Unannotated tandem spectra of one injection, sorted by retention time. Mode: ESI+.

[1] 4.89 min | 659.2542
- >50%: 659.2531
- 15-50%: 349.0054,256.9551,269.0358
- 4-15%: 505.2517,343.1307,311.2583,330.9958,656.3683,274.9662

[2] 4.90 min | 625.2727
- >50%: 622.0292
- 15-50%: 299.2581,623.0325
- 4-15%: 540.0066,393.9698,300.2609,245.9361
- <4%: 477.9890,331.9522,351.9564

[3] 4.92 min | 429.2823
- >50%: 429.2831
- 15-50%: 133.0651
- 4-15%: 201.1266,427.2366,154.9324,287.0434,391.1517,359.1408,84.0800,185.1109

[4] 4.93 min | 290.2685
- >50%: 290.2698
- 15-50%: 242.2461
- <4%: 282.1479,243.2421,122.0816,227.1972,240.0714,119.0847,193.1408,85.0947

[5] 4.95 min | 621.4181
- >50%: 621.4194
- 15-50%: 540.0047,299.2575,558.0179
- 4-15%: 287.9474,393.9671,413.9750,455.9865,477.9901,475.9935

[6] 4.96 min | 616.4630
- >50%: 616.4665,331.9537,393.9688
- 15-50%: 599.4385,175.1340,117.0897,540.0086,246.9180,558.0166,233.1740

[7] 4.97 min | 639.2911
- >50%: 313.2729
- 15-50%: 311.2593
- 4-15%: 343.1322,314.2815,312.2620,155.0101,229.0456,639.2952,636.4016,247.0590

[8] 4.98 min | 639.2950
- >50%: 313.2741
- 15-50%: 639.2963,311.2570,314.2783,343.1335
- 4-15%: 621.2802,312.2602,309.0134,636.4092,393.2097

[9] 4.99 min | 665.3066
- >50%: 339.2898
- 15-50%: 337.2696,340.2938,663.3854,343.1339
- 4-15%: 662.2886,663.2712,251.0451,663.2148,137.0969

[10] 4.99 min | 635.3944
- >50%: 313.2695,311.2589,635.3950
- 15-50%: 314.2816,343.1342,169.0228,237.2214,257.8282,309.0154,321.1462

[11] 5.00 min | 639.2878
- >50%: 313.2722
- 15-50%: 155.0092,343.1299,311.2573,314.2751
- 4-15%: 639.2964,621.2892,229.0443,247.0513,211.0355

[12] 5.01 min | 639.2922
- >50%: 313.2731
- 15-50%: 311.2578
- 4-15%: 639.2894,314.2749,309.0143,577.1395,312.2654,229.0480,621.1593,343.1293

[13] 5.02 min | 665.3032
- >50%: 339.2891
- 15-50%: 337.2703,340.2957
- 4-15%: 338.2969,155.0111,105.0742,144.0743,631.3466,662.2554,190.1726

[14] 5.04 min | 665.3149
- >50%: 339.2902
- 15-50%: 340.2935,337.2707
- 4-15%: 155.0099,338.2812,247.0606,135.1189,339.2430
- <4%: 343.1313,648.2949

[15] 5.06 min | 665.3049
- >50%: 339.2880
- 15-50%: 340.2924
- 4-15%: 155.0092,337.2766,647.2979,401.0576,229.0486
- <4%: 309.0109,383.0482,648.2859

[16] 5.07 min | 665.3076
- >50%: 339.2887
- 15-50%: 340.2910
- 4-15%: 337.2709,155.0087,247.0553,234.9786,647.3010,229.0453,665.3145,338.2771

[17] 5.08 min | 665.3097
- >50%: 339.2887
- 15-50%: 340.2905
- 4-15%: 337.2751,155.0086,647.2887,665.3123,123.1164,229.0492,247.0558,338.2747

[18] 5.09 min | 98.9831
- >50%: 98.9827
- 4-15%: 87.0021,77.9998,96.0089,90.9481

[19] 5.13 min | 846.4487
- >50%: 415.2101,119.0852
- 15-50%: 437.1919,416.2136,135.0776,432.2347,281.1378
- 4-15%: 417.2125,147.0663,136.0820

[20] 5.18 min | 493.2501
- >50%: 493.2524
- 15-50%: 299.2562,195.0081
- 4-15%: 176.9894,444.1469,490.2448,427.1392,230.2086,133.0876,89.0571

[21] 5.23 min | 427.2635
- >50%: 285.2414
- 15-50%: 286.2454,408.2521
- 4-15%: 427.2636,254.2454,216.0626,365.2091,409.2563
- <4%: 287.2490,425.2545

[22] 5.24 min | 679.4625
- >50%: 679.4609
- <4%: 497.1829,117.0860,149.0969,676.4979,156.1013,207.8062,335.1614,177.1085,648.3561

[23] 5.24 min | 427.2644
- >50%: 285.2419
- 15-50%: 286.2426,427.2689
- 4-15%: 254.2490,408.2462,409.2579,365.2096,173.0223
- <4%: 139.1131,196.9538

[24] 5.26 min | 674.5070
- >50%: 674.5081
- 15-50%: 175.1302,131.0686,657.4779,117.0888,233.1714,658.4686,672.3965
- 4-15%: 671.4026,524.2386

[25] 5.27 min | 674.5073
- >50%: 674.5063
- 15-50%: 657.4927,117.0966,89.0579,135.1174,365.1874
- 4-15%: 175.1341,131.0652,655.4852,313.1846

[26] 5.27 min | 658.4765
- >50%: 117.0904,175.1345
- 15-50%: 655.3389,233.1708,133.0861,291.2161
- 4-15%: 115.0728,234.1771,335.1617,409.2595

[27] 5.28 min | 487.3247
- >50%: 487.3196
- 15-50%: 312.2590,426.1393,247.1657,403.1245,444.1471,442.1880,173.1333,421.1297
- 4-15%: 299.2521

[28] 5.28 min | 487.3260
- >50%: 487.3270,444.1494
- 15-50%: 311.2564,419.1746,247.1758,312.2595,299.2647,426.1355,421.1441,450.2792

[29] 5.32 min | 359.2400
- >50%: 359.2397
- 15-50%: 357.1461
- 4-15%: 357.1132,323.2539,145.0191,352.0108,166.1369,267.2320,297.2217,280.2421

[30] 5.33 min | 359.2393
- >50%: 359.2396
- 15-50%: 357.1499
- 4-15%: 83.0836,270.1982,357.3014,115.0734,166.1315,149.0956,280.2610,133.0263

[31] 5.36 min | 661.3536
- >50%: 339.2884
- 15-50%: 349.1827,335.1641
- 4-15%: 155.0092,647.2946,229.0577,357.1632,353.1696,351.1832,520.7958

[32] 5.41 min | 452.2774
- >50%: 311.2595,452.2795
- 15-50%: 312.2603,280.2649,434.2597
- 4-15%: 184.0740,104.1077,313.2717,216.0632,435.2619

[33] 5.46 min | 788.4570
- >50%: 462.2561
- 15-50%: 419.2138,785.3820,463.2704
- 4-15%: 420.2320,401.2056,131.0836,133.0805,177.1158,702.1024

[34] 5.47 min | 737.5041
- >50%: 737.5041
- 4-15%: 735.4799,131.0857,299.2341,109.1016,298.1873,206.1330,409.3145,387.2386,339.0947

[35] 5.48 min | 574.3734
- >50%: 574.3716
- 15-50%: 124.9991,439.2682,531.3313
- 4-15%: 440.2759,213.0474,133.0823,93.0674,150.0258,219.1723

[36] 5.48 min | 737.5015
- >50%: 737.5039
- 4-15%: 679.3124,735.4329,439.2064,680.2006,102.0691,149.0929,267.1600,297.1823,167.1116

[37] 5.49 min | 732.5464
- >50%: 732.5505
- 15-50%: 175.1271,713.3078,529.9842,277.1219,131.0693,131.0835,297.1853,452.0900,686.7165

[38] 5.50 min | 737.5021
- >50%: 737.5029
- <4%: 734.3673,734.9149,734.5431,735.4096,409.2828,733.5286,121.0977,677.3476,570.5773

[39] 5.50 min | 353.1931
- >50%: 353.1949
- 15-50%: 351.2173,293.1684
- 4-15%: 313.1795,291.2034,105.0740,198.1875,120.9725,271.1804,259.1049

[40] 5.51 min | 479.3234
- >50%: 338.3059
- 15-50%: 339.3072
- 4-15%: 308.2943,479.3257
- <4%: 155.0083,200.1376,355.2773,309.3030,337.2868,228.7748

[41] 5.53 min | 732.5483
- >50%: 732.5459
- 15-50%: 715.5219,131.0692,117.0883,405.0837,233.1736
- 4-15%: 357.2039,118.0939,459.3005,730.4429

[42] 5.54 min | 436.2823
- >50%: 436.2827,264.2683
- 15-50%: 282.2795
- 4-15%: 265.2722,177.1627,418.2645,283.2830,142.0235,95.0830,155.0054

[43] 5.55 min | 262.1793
- >50%: 262.1800
- 15-50%: 244.1697,229.1459
- 4-15%: 245.1740
- <4%: 230.1490,188.1105,214.1198,201.1127,173.0809,201.1598

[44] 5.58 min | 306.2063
- >50%: 244.1688,306.2060
- 15-50%: 229.1449
- 4-15%: 245.1726,230.1478,188.1082
- <4%: 214.1227,173.0854,246.1750

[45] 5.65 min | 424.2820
- >50%: 424.2819
- 15-50%: 252.2687
- 4-15%: 270.2767,155.0078,253.2713,406.2734,381.2371
- <4%: 271.2827,407.2737,385.1720

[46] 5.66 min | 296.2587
- >50%: 236.2382
- 15-50%: 278.2453
- 4-15%: 296.2592,237.2363,95.0826,219.2090,222.1283,109.0988,254.2420,162.9881

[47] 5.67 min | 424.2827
- >50%: 424.2817
- 15-50%: 252.2679
- 4-15%: 270.2790,406.2727,253.2708
- <4%: 350.2410,381.2426,271.2850,155.0117,198.0518

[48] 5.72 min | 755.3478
- >50%: 755.3459,753.3646
- 15-50%: 693.3474,191.1024,144.0730,752.4184,313.2141,694.3494,751.3481,564.2715

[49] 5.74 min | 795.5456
- >50%: 795.5440
- 4-15%: 89.0575,95.0496,423.2584,197.1035,173.1264,737.3542,105.0694,792.5693,793.9570

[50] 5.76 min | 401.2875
- >50%: 401.2879
- 4-15%: 123.1144,296.7266,121.1037,280.2076
- <4%: 84.0801,107.0696,383.3083,129.1026,207.1245

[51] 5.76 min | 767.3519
- >50%: 767.3515
- 4-15%: 707.3276,178.1198,385.1911,173.1384,467.2380,765.4512,349.1819,159.1193,499.3337

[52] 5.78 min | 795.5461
- >50%: 795.5435
- <4%: 792.5642,792.6008,791.5921,89.0602,793.4582,299.1730,760.8251,779.8123,746.0082

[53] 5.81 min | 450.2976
- >50%: 450.2977,278.2837
- 4-15%: 296.2907,279.2894,376.2633,432.2919
- <4%: 89.0602,447.3185,84.0820,81.0680

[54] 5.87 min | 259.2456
- >50%: 230.2471
- 15-50%: 240.2326,259.2437,231.2527
- 4-15%: 212.2335
- <4%: 116.0547,161.0658,90.0525,213.2454,132.1008

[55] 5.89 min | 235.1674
- >50%: 235.1685
- 15-50%: 179.1055
- <4%: 219.1396,124.0858,226.1313,123.0412,170.9120,180.1069,179.0638,217.1884

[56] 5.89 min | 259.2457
- >50%: 230.2464
- 15-50%: 240.2329,259.2440,231.2500
- 4-15%: 212.2386,241.2328
- <4%: 188.9861,90.0552,193.8736,145.0872

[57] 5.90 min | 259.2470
- >50%: 230.2471
- 15-50%: 240.2316,259.2454
- 4-15%: 231.2524,212.2340
- <4%: 241.2299,85.1001

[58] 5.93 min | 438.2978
- >50%: 438.2994
- 15-50%: 266.2838
- 4-15%: 284.2950,420.2874,267.2862
- <4%: 395.2548,155.0099,285.2968,364.2584,198.0513

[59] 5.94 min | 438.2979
- >50%: 438.2982
- 15-50%: 266.2829
- 4-15%: 284.2938,420.2867,267.2873,155.0094
- <4%: 395.2552,198.0513,364.2599,142.0248

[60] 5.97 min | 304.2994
- >50%: 304.2996
- 15-50%: 212.2370,91.0534
- 4-15%: 302.3060
- <4%: 92.0560,213.2375,231.7830,284.2924,232.0620,240.2717

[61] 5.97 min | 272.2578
- >50%: 272.2593,230.2471
- 4-15%: 254.2435,212.2375,231.2487,213.2391
- <4%: 87.0457,227.1988,116.0720,225.9428

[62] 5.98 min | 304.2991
- >50%: 304.2999
- 15-50%: 212.2362,91.0526
- 4-15%: 302.3085
- <4%: 213.2423,284.2934,258.2807,148.8194,143.0791,241.0488

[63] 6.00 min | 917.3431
- >50%: 577.1351
- 15-50%: 578.1318
- 4-15%: 579.1343,913.4422,193.0491,149.0233,385.0952,914.4683,480.3532,246.1528

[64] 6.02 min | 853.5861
- >50%: 853.5849
- 4-15%: 795.4337
- <4%: 117.0898,89.0598,793.3555,176.1333,105.0702,782.8411,794.3693,121.0973

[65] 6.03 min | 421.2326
- >50%: 421.2325
- 15-50%: 321.1406
- 4-15%: 146.9811,221.0542
- <4%: 203.0468,419.1898,147.9854,388.3385,350.2424,419.2920

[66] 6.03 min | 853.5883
- >50%: 853.5871
- <4%: 421.2310,850.6363,793.3514,850.0187,614.3541,177.0912,89.0539,849.6503,453.2788

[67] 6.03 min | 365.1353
- >50%: 365.1362
- 4-15%: 245.1944,305.1975,255.2137,272.9853,109.0973,135.1160
- <4%: 145.0970,308.2929,347.2971

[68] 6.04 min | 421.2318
- >50%: 421.2319
- 4-15%: 321.1422,146.9807,221.0511
- <4%: 203.0442,322.1460,148.9809,419.2801,221.0180,185.1328

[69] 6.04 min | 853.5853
- >50%: 853.5883
- <4%: 453.2778,89.0587,850.6678,117.0878,145.0988,795.4437,133.0863,793.3507,353.2812

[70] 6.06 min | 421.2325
- >50%: 421.2330
- 15-50%: 321.1417
- 4-15%: 146.9819,221.0555
- <4%: 322.1448,203.0415,419.2307,415.1801,217.0865,302.2620

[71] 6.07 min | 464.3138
- >50%: 464.3140,292.2999
- 15-50%: 310.3106
- 4-15%: 293.3010,205.1949,446.3019,447.3065,173.0163,98.9814,390.2746

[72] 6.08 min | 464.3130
- >50%: 464.3129
- 15-50%: 292.2993
- 4-15%: 310.3102,293.3033,446.3046
- <4%: 155.0077,173.0192,447.3048,205.1947,311.3134

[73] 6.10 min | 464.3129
- >50%: 464.3131
- 15-50%: 292.2986
- 4-15%: 310.3083,446.3014,293.3048,89.0589,133.0845,205.1934
- <4%: 173.0181,390.2774

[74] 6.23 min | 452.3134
- >50%: 452.3135
- 15-50%: 280.2992
- 4-15%: 434.3018,298.3134,281.2990,155.0097
- <4%: 437.3542,121.0632,299.3145,378.2739

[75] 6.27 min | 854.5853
- >50%: 854.5826
- 15-50%: 133.0844,247.2047,89.0573
- 4-15%: 291.2285,773.4301,177.1115,87.0426,221.1365,851.4808

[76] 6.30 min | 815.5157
- >50%: 815.5129
- 4-15%: 811.5620,812.5663
- <4%: 729.4000,133.0836,177.1100,813.0115,247.2064,291.2333,89.0590

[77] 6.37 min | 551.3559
- >50%: 551.3549
- <4%: 493.2765,133.0839,465.2473,548.4005,177.1092,89.0601,433.2520,199.0926,531.3752

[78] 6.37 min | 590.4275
- >50%: 590.4263
- 15-50%: 573.3994,133.0843,89.0584,247.2051
- 4-15%: 291.2312,574.4045,177.1111,147.0794,165.0876

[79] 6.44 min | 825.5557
- >50%: 825.5559
- 15-50%: 823.4131
- 4-15%: 821.6045
- <4%: 822.6028,133.0831,89.0585,804.5895,763.3903,643.3459,177.1116

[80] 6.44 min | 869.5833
- >50%: 869.5822
- 4-15%: 865.6350,866.6336
- <4%: 867.4324,89.0584,809.3903,133.0839,90.0625,689.3494,867.6344

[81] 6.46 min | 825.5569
- >50%: 825.5554
- 4-15%: 823.4095
- <4%: 821.6072,822.6052,89.0581,133.0868,523.3061,763.3808,823.3361,583.3306

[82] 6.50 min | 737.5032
- >50%: 737.5019
- <4%: 89.0593,133.0856,734.5581,177.1108,733.5449,677.3495,617.3265,735.4407,557.3040

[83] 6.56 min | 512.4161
- >50%: 495.3890,512.4164,89.0592
- 15-50%: 133.0860,496.3918,327.2012,177.1104
- 4-15%: 257.2484,301.2723,221.1347

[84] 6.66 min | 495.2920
- >50%: 495.2929
- 15-50%: 435.2729,375.2478
- 4-15%: 493.3179,436.2771,315.2313,233.2278
- <4%: 376.2570,433.2966,133.0899

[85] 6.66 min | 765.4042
- >50%: 765.4061
- 4-15%: 645.3669,705.3818,89.0562,585.3378,525.3276,763.4461,133.0842,706.3921,121.0622

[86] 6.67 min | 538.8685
- >50%: 133.0839,538.8636,530.3632,177.1109,210.1121
- 15-50%: 89.0578,439.2545,536.4086,155.0997,497.2880

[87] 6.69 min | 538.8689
- >50%: 89.0597,133.0845
- 15-50%: 530.3561,177.1092,536.4101,232.1326,166.0887,530.8602,87.0416,85.1010

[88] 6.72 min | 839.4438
- >50%: 839.4436
- 15-50%: 837.4567,779.4247
- 4-15%: 539.3355,780.4166,659.3826,599.3605,719.3974,777.4439,133.0845

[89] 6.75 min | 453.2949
- >50%: 453.2943
- 15-50%: 89.0575,133.0852
- 4-15%: 177.1114,221.1400,442.8058,210.1152,155.0981,199.1236,188.1036

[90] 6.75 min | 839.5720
- >50%: 839.5722
- 4-15%: 835.6179,837.4646,836.6288
- <4%: 779.4218,133.0851,89.0579,599.3561,837.6152,659.3732

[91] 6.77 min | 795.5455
- >50%: 795.5463
- 4-15%: 791.5975
- <4%: 792.5977,133.0864,793.4749,793.5886,774.5629

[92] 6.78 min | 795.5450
- >50%: 795.5457
- 4-15%: 791.5909
- <4%: 792.6016,89.0584,793.5997,793.4949,177.1089

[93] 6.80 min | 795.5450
- >50%: 795.5464
- <4%: 792.5926,791.5956,89.0590,793.4968,793.4265,133.0840,178.1153,793.5507,793.6035

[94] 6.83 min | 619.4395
- >50%: 619.4395
- 4-15%: 540.0049
- <4%: 245.9350,455.9878,289.9423,477.9904,616.4898,393.9733,246.9225,558.0126

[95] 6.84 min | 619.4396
- >50%: 619.4395
- 4-15%: 540.0053
- <4%: 331.9583,475.9933,616.4937,393.9686,287.9486,477.9936,329.9583,267.9411

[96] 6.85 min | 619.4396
- >50%: 619.4393
- <4%: 540.0071,616.4893,558.0190,477.9919,393.9702,243.9411,475.9924,413.9768,269.9361

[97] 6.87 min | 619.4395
- >50%: 619.4406
- <4%: 540.0067,331.9543,616.4897,245.9366,413.9777,477.9878,475.9914,558.0204,269.9355

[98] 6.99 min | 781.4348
- >50%: 781.4373
- 15-50%: 779.4579,721.4167
- 4-15%: 722.4106,661.3902,779.5174,719.4454,778.4510,602.3840,542.3564

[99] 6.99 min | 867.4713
- >50%: 867.4733
- 15-50%: 865.4870,807.4486
- 4-15%: 808.4478,567.3709,687.4064,747.4271,625.4097,627.3674,864.4826

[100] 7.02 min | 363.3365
- >50%: 363.3367,345.3253
- 15-50%: 149.1071,346.3293
- 4-15%: 343.3098,289.1604,150.1069,327.2318
- <4%: 180.0919,282.8394

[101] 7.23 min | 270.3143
- >50%: 270.3175
- 4-15%: 229.2357,198.1322,240.1259,228.2275,217.1073,253.2801,102.0955,115.0666,197.1264

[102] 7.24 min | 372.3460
- >50%: 372.3467
- 15-50%: 88.0737,106.0880,311.2998
- 4-15%: 107.0917,370.2904,299.2023,312.3373,106.0722,354.3045

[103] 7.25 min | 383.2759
- >50%: 383.2765
- 4-15%: 211.1441,223.1116,129.0563,127.1118,165.1245,354.1094,97.0639,368.2960,137.1350

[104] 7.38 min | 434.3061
- >50%: 98.9834,377.2628,355.2884,188.1056
- 15-50%: 133.0890,221.1412,318.1926,177.1067,83.0857,329.1910

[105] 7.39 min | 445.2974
- >50%: 445.3008,133.0861,155.0984
- 15-50%: 89.0571,199.1236,177.1099
- 4-15%: 443.2858,443.4373,221.1335,248.0745

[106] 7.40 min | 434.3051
- >50%: 377.2657,133.0845,210.1141,318.2004,98.9828,329.1868
- 15-50%: 89.0562,102.0684,232.1269,113.0939

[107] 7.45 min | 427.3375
- >50%: 427.3379
- 4-15%: 298.0417,322.3193,369.1765,244.8176,354.2731,207.2099,359.7323,425.2871,247.1889

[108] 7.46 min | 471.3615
- >50%: 471.3648
- 4-15%: 203.9743,205.1921,289.2891,123.1070,274.1762,134.0892,147.9252,211.8981,273.1623

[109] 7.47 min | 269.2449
- >50%: 153.1277,93.0675,149.1322,163.1462
- 15-50%: 129.1246,157.0935,181.1621,79.0513,191.1838,162.1037

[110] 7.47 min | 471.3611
- >50%: 471.3651
- 4-15%: 322.3064,290.2933,419.2209,107.0849,469.3119,469.3482,395.2806,83.0849,402.7731

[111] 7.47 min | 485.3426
- >50%: 485.3453
- 4-15%: 336.3275,104.0994,282.1708,89.0566,194.2022,114.0893,300.2246,89.0469,133.1038

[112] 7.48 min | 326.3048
- >50%: 284.2939,326.3054
- 15-50%: 285.2973,266.2855
- 4-15%: 286.3087,284.2138,308.3074,191.1516,285.2340
- <4%: 181.0178

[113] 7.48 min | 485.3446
- >50%: 485.3441
- <4%: 329.1867,207.1725,427.3387,155.1026,124.9996,149.1293,299.1895,95.0831,123.1170

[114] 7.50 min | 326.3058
- >50%: 284.2948
- 15-50%: 326.3048
- 4-15%: 266.2826,285.2982,308.2937
- <4%: 267.2870

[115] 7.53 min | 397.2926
- >50%: 397.2939
- 4-15%: 299.3467,310.1569,87.0460,339.3218,356.3588,242.0432,169.0995,89.0571,275.2705

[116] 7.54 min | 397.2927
- >50%: 397.2929
- 4-15%: 379.3123,282.2763,209.1255,121.0662,184.0695,137.1315,119.0849,380.1792,353.8534

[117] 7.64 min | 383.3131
- >50%: 383.3134
- 4-15%: 338.3392
- <4%: 321.3098,381.2167,303.3088,83.0822,97.1004,160.9491,381.3130,147.0189

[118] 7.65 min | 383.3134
- >50%: 383.3132
- 15-50%: 338.3422
- <4%: 339.3433,321.3154,121.1033,111.1158,381.2274,207.2097,179.1771,139.1559

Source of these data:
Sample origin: Homo sapiens
Mass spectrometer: maXis
Study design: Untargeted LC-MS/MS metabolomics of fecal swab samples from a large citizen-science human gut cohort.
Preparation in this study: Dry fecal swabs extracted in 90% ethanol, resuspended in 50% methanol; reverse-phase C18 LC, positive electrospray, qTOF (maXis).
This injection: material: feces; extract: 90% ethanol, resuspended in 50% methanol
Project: AmericanGut3K dataset
Keywords: Fecal
Accession: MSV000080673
